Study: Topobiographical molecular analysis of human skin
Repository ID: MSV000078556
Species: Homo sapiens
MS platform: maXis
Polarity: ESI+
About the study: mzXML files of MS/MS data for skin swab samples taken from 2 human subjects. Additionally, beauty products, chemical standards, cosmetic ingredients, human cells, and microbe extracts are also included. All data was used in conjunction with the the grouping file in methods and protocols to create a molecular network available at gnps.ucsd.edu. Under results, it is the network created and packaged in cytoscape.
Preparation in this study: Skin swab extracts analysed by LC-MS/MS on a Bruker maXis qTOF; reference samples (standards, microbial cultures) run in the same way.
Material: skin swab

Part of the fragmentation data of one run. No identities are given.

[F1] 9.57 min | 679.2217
#Peak m/z	rel. int.
151.110	0.022
173.154	0.049
175.117	0.021
233.172	0.042
255.226	0.028
283.262	0.034
337.103	0.562
338.107	0.153
339.106	0.027
365.135	1.000
366.136	0.261
367.142	0.055
676.504	0.026
676.607	0.033
677.045	0.022
677.566	0.066
677.615	0.020

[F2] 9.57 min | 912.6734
#Peak m/z	rel. int.
113.062	0.361
115.107	0.542
116.116	0.389
117.090	0.445
123.079	0.347
148.082	0.389
173.152	0.820
227.202	1.000
231.195	0.528
233.172	0.583
255.230	0.486
257.240	0.556
337.106	0.514
365.138	0.639
421.219	0.361
708.038	0.361
908.679	0.445
910.765	0.514

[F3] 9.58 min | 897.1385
#Peak m/z	rel. int.
115.110	1.000
117.087	0.393
173.152	0.682
175.132	0.411
231.196	0.449
233.176	0.355
261.110	0.421
337.102	0.495
365.132	0.972
585.453	0.290
813.089	0.336
879.721	0.299
893.639	0.374
894.158	0.393
894.649	0.290
894.723	0.579
894.834	0.421
895.148	0.505

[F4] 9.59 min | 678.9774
#Peak m/z	rel. int.
115.111	0.037
173.156	0.022
243.098	0.021
255.236	0.024
283.261	0.024
337.103	0.594
338.105	0.161
365.134	1.000
366.136	0.262
367.139	0.047
676.601	0.038

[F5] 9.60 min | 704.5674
#Peak m/z	rel. int.
163.073	0.059
173.154	0.070
219.211	0.030
281.246	0.073
282.246	0.036
309.191	0.034
309.286	0.028
337.105	0.021
343.149	0.028
344.157	0.022
359.226	0.021
365.134	1.000
366.139	0.214
367.146	0.022
561.486	0.021
695.847	0.025
701.544	0.031
702.620	0.025

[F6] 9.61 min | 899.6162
#Peak m/z	rel. int.
115.110	0.108
117.089	0.187
173.150	0.223
174.153	0.144
175.133	0.210
233.177	0.118
253.214	0.121
337.102	0.252
365.132	0.210
366.132	0.092
407.291	0.095
445.320	0.095
699.486	0.098
888.156	0.151
896.678	0.826
897.013	0.102
897.176	1.000
897.686	0.711

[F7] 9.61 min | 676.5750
#Peak m/z	rel. int.
105.032	0.057
163.072	0.032
164.075	0.030
233.185	0.030
241.221	0.032
255.229	0.034
261.114	0.050
281.240	0.031
283.262	0.047
310.280	0.043
337.103	0.361
338.105	0.105
343.149	0.037
365.133	1.000
366.137	0.135
589.473	0.073
659.574	0.033
674.512	0.036

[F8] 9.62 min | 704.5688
#Peak m/z	rel. int.
105.033	0.037
115.113	0.021
121.095	0.022
141.111	0.037
163.073	0.116
261.112	0.025
270.242	0.024
281.244	0.085
343.151	0.023
365.134	1.000
366.140	0.204
367.141	0.042
701.484	0.040
701.553	0.036

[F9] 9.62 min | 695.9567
#Peak m/z	rel. int.
115.074	0.035
115.110	0.084
117.090	0.077
173.153	0.136
174.157	0.036
175.131	0.051
231.194	0.059
233.173	0.066
298.743	0.035
330.237	0.032
356.775	0.030
685.012	0.102
685.519	0.110
686.018	0.049
686.526	0.029
687.490	0.042
693.528	1.000
694.030	0.847

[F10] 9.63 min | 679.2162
#Peak m/z	rel. int.
255.228	0.032
337.103	0.526
338.107	0.131
365.133	1.000
366.138	0.167
367.142	0.054
676.524	0.024
676.602	0.034
677.568	0.082

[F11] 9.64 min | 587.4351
#Peak m/z	rel. int.
135.116	0.289
145.119	0.326
251.202	0.518
255.229	0.374
271.260	0.289
281.247	1.000
283.262	0.891
284.262	0.470
295.262	0.410
299.253	0.494
313.277	0.687
447.188	0.326
545.334	0.313
549.468	0.374
551.495	0.374
568.466	0.446
571.529	0.506
584.440	0.398

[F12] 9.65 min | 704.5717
#Peak m/z	rel. int.
105.029	0.039
141.110	0.037
163.073	0.075
164.081	0.039
227.201	0.041
277.928	0.045
283.220	0.033
284.251	0.039
296.902	0.033
343.151	0.079
344.152	0.043
365.134	1.000
366.139	0.145
430.112	0.040
588.473	0.048
687.594	0.037
701.630	0.037
702.465	0.040

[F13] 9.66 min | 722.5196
#Peak m/z	rel. int.
115.110	0.438
117.090	0.583
173.154	0.959
281.242	0.344
283.261	0.344
311.290	0.354
366.135	0.385
381.110	0.688
383.112	0.365
587.471	0.740
588.476	0.510
719.548	0.385
719.617	0.552
719.879	1.000
720.033	0.500
720.213	0.823
720.549	0.875
720.609	0.719

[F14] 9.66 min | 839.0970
#Peak m/z	rel. int.
115.111	0.426
117.090	0.971
163.074	0.382
173.155	0.588
227.203	0.485
228.204	0.412
233.175	0.441
269.245	1.000
271.221	0.456
283.259	0.456
295.264	0.412
337.105	0.485
359.326	0.397
587.471	0.750
672.437	0.559
835.696	0.588
836.640	0.426
836.722	0.779

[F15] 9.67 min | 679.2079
#Peak m/z	rel. int.
163.076	0.040
172.102	0.023
185.111	0.027
255.229	0.029
283.264	0.047
337.104	0.559
338.104	0.168
359.222	0.025
365.135	1.000
366.139	0.248
367.141	0.083
391.354	0.023
591.494	0.027
663.440	0.029
664.463	0.027
675.539	0.023
676.600	0.042
677.567	0.046

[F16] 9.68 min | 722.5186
#Peak m/z	rel. int.
115.110	0.418
117.087	0.725
173.153	0.604
174.163	0.385
231.200	0.429
233.170	0.593
281.247	0.341
283.264	0.715
366.140	0.451
381.106	1.000
496.850	0.330
601.432	0.363
714.043	0.440
715.041	0.527
719.585	0.330
719.884	0.758
720.206	0.747
720.542	0.604

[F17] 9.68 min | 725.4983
#Peak m/z	rel. int.
115.113	0.064
117.086	0.074
173.153	0.117
175.133	0.061
231.198	0.069
269.717	0.073
283.264	0.071
337.105	0.093
365.137	0.130
381.109	0.157
382.109	0.074
383.108	0.062
714.045	0.113
722.033	0.076
722.318	0.061
722.555	0.767
723.055	1.000
723.557	0.488

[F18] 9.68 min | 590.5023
#Peak m/z	rel. int.
123.115	0.067
161.132	0.100
200.071	0.065
254.212	0.070
255.231	1.000
256.234	0.164
261.095	0.076
272.185	0.076
283.263	0.411
311.925	0.065
319.282	0.065
337.103	0.109
365.137	0.117
367.973	0.082
573.512	0.114
587.420	0.097
587.479	0.067
588.459	0.152

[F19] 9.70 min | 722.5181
#Peak m/z	rel. int.
115.110	0.399
117.087	0.357
173.152	1.000
174.155	0.292
231.195	0.351
281.254	0.292
283.265	0.637
337.099	0.244
365.138	0.232
381.107	0.423
382.110	0.262
714.038	0.488
714.545	0.387
715.043	0.405
719.883	0.339
720.539	0.470
720.629	0.393
720.885	0.322

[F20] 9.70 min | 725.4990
#Peak m/z	rel. int.
115.111	0.102
117.088	0.097
118.093	0.036
173.153	0.133
175.131	0.041
231.194	0.044
233.175	0.043
269.717	0.043
381.111	0.041
503.376	0.031
714.033	0.041
714.550	0.077
716.526	0.059
722.551	0.835
722.742	0.033
723.053	1.000
723.555	0.335
723.875	0.035

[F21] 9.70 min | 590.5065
#Peak m/z	rel. int.
77.946	0.055
199.163	0.057
227.197	0.149
251.119	0.075
253.214	0.064
255.229	1.000
256.231	0.062
269.245	0.079
283.262	0.180
284.270	0.094
297.272	0.051
306.272	0.051
315.905	0.055
365.134	0.174
573.501	0.149
575.519	0.051
582.408	0.062
587.530	0.070

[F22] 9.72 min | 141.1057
#Peak m/z	rel. int.
106.114	0.127
112.085	1.000
113.089	0.133
118.970	0.114

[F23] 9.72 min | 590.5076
#Peak m/z	rel. int.
134.996	0.093
149.134	0.089
200.167	0.101
213.225	0.109
227.197	0.161
255.231	1.000
258.238	0.097
269.245	0.093
283.236	0.097
283.263	0.226
284.263	0.093
297.267	0.153
322.312	0.097
389.321	0.141
573.505	0.133
574.525	0.097
587.501	0.097
588.553	0.101

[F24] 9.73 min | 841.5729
#Peak m/z	rel. int.
115.111	0.087
117.090	0.124
118.091	0.047
173.152	0.145
175.129	0.047
227.195	0.058
231.200	0.067
233.175	0.046
241.211	0.047
298.734	0.043
365.135	0.053
526.980	0.043
543.387	0.045
615.490	0.057
838.283	0.043
838.637	1.000
839.137	0.996
839.637	0.649

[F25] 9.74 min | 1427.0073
#Peak m/z	rel. int.
115.109	0.975
117.087	1.000
119.089	0.475
143.936	0.575
172.115	0.575
193.096	0.575
225.037	0.975
226.957	0.500
231.196	0.600
297.248	0.600
362.888	0.575
367.786	0.500
385.155	0.575
563.463	0.525
677.448	0.550
727.988	0.500
896.043	0.575
974.510	0.575

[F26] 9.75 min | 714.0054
#Peak m/z	rel. int.
115.112	0.695
118.093	0.276
159.135	0.543
173.153	1.000
231.194	0.676
233.175	0.524
272.202	0.305
289.234	0.486
298.736	0.305
327.754	0.362
330.241	0.276
357.279	0.286
359.255	0.390
549.442	0.286
710.572	0.324
711.888	0.362
712.050	0.505
712.466	0.381

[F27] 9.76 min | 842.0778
#Peak m/z	rel. int.
115.110	0.242
117.091	0.116
173.152	0.318
174.153	0.088
227.198	0.067
231.195	0.206
233.175	0.095
234.173	0.055
255.157	0.069
289.237	0.067
337.101	0.065
365.132	0.072
534.417	0.055
838.173	0.061
838.632	0.764
839.138	1.000
839.640	0.632
840.141	0.417

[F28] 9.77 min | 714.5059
#Peak m/z	rel. int.
115.110	0.481
117.088	0.241
173.152	1.000
174.156	0.361
231.194	0.545
233.171	0.487
269.719	0.487
289.239	0.291
298.742	0.234
301.215	0.405
337.102	0.272
385.806	0.310
405.332	0.241
472.861	0.253
575.460	0.342
712.039	0.297
712.491	0.266
712.982	0.234

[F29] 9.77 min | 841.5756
#Peak m/z	rel. int.
115.110	0.143
117.089	0.130
173.151	0.174
174.151	0.070
231.192	0.071
233.171	0.146
247.148	0.045
257.931	0.045
298.737	0.051
337.103	0.063
812.568	0.047
833.167	0.045
837.667	0.063
838.637	0.674
839.137	1.000
839.469	0.053
839.556	0.073
839.639	0.543

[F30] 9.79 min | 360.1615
#Peak m/z	rel. int.
105.032	0.235
106.035	0.029
163.075	1.000
164.078	0.154
165.079	0.031

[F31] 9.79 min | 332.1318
#Peak m/z	rel. int.
105.032	0.333
106.041	0.044
112.090	0.057
149.059	1.000
150.064	0.131
151.063	0.098
232.112	0.068
296.197	0.057

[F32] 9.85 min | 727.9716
#Peak m/z	rel. int.
115.110	0.039
173.154	0.073
175.130	0.040
231.193	0.051
243.176	0.041
329.233	0.029
337.101	0.050
371.240	0.046
387.274	0.029
429.280	0.036
716.506	0.046
717.023	0.035
717.516	0.033
724.056	0.066
724.562	0.086
725.029	1.000
725.530	0.903
726.031	0.580

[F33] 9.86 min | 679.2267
#Peak m/z	rel. int.
243.101	0.028
283.256	0.026
337.103	0.479
338.107	0.130
339.095	0.021
365.133	1.000
366.137	0.194
367.142	0.029
677.565	0.052

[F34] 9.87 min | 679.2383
#Peak m/z	rel. int.
149.056	0.037
163.068	0.049
272.207	0.038
297.879	0.038
315.286	0.035
337.102	0.659
338.107	0.136
339.112	0.035
356.778	0.038
362.923	0.037
365.068	0.038
365.135	1.000
366.137	0.133
397.366	0.035
420.297	0.043
567.766	0.035
675.617	0.034
677.572	0.061

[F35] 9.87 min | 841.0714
#Peak m/z	rel. int.
101.095	0.058
115.113	0.100
117.089	0.140
173.153	0.221
204.954	0.065
226.955	0.068
231.191	0.091
285.244	0.058
289.227	0.070
291.212	0.093
337.101	0.077
358.733	0.056
371.240	0.117
523.407	0.068
836.171	0.061
838.630	1.000
839.133	0.713
839.208	0.058

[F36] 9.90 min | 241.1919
#Peak m/z	rel. int.
107.085	0.397
109.100	0.397
112.969	0.397
155.973	0.448
156.981	0.431
158.929	0.362
158.964	0.465
163.073	1.000
165.981	0.414
184.887	0.362
198.995	0.414
200.079	0.431
211.929	0.483
216.940	0.465
224.122	0.362
225.930	0.414
233.174	0.465
234.978	0.379

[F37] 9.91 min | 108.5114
#Peak m/z	rel. int.
98.011	0.788
98.958	0.606
100.012	0.849
101.011	1.000
102.951	0.636

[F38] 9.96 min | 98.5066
#Peak m/z	rel. int.
75.309	0.104
89.506	1.000
90.007	0.104
96.515	0.113

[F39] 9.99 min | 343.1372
#Peak m/z	rel. int.
105.032	0.311
106.036	0.031
150.978	0.030
163.074	1.000
164.078	0.172
165.080	0.036
187.148	0.029
200.960	0.030
202.101	0.034
233.131	0.031
239.138	0.030
245.150	0.027
253.065	0.029
255.024	0.036
291.986	0.032
295.021	0.027
297.084	0.029
319.143	0.038

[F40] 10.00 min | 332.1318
#Peak m/z	rel. int.
105.032	0.223
106.036	0.067
109.098	0.029
131.082	0.029
149.058	1.000
150.063	0.143
151.063	0.044
174.895	0.029
178.974	0.029
179.882	0.031
196.967	0.034
213.864	0.029
239.894	0.034
259.937	0.033
285.960	0.029
286.869	0.033
295.192	0.031
316.081	0.036

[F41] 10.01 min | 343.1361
#Peak m/z	rel. int.
95.084	0.044
105.033	0.370
106.038	0.044
117.067	0.040
155.102	0.046
163.074	1.000
164.076	0.170
165.083	0.046
166.945	0.048
201.996	0.055
208.014	0.046
255.027	0.046
260.038	0.059
278.758	0.042
302.934	0.044
319.154	0.044
323.219	0.048
331.217	0.046

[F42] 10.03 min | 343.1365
#Peak m/z	rel. int.
105.027	0.351
149.052	0.026
163.067	1.000
164.068	0.134
181.074	0.028
225.134	0.032
229.029	0.043
261.008	0.028
283.020	0.030
290.117	0.032
295.827	0.029
298.020	0.028
303.173	0.030
307.080	0.029
309.838	0.028
328.256	0.029
331.202	0.028
334.179	0.033
